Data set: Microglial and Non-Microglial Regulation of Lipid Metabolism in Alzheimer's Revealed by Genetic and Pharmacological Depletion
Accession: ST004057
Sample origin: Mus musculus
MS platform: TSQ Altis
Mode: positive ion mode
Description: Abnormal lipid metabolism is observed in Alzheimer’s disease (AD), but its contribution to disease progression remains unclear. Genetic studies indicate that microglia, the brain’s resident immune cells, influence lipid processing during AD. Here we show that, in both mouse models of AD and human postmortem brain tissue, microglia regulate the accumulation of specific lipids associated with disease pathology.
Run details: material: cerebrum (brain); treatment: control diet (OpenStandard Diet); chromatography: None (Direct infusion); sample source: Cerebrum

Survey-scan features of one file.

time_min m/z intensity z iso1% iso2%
0.05 642.7 7.1e4 - - -
0.07 568.6 2.4e5 - - -
0.07 559.5 8.3e4 - - -
0.07 751.9 3.8e4 - - -
0.11 483.5 4.6e4 - - -
0.12 770.0 4.0e4 - - -
0.14 572.7 2.6e5 - - -
0.14 603.4 1.1e5 - - -
0.14 579.8 7.4e4 - - -
0.15 611.9 2.1e5 - - -
0.15 610.7 1.2e5 - - -
0.17 572.2 4.3e5 - - -
0.17 612.6 2.3e5 - - -
0.17 549.9 1.2e5 - - -
0.17 710.6 8.8e4 - - -
0.17 672.0 6.3e4 - - -
0.17 646.1 6.2e4 - - -
0.19 748.9 6.5e4 - - -
0.19 743.5 6.3e4 - - -
0.19 691.7 5.1e4 - - -
0.19 745.8 4.8e4 - - -
0.19 741.7 4.7e4 - - -
0.20 823.0 3.3e4 - - -
0.21 695.6 5.5e4 - - -
0.22 540.5 9.1e4 - - -
0.22 800.0 2.9e4 - - -
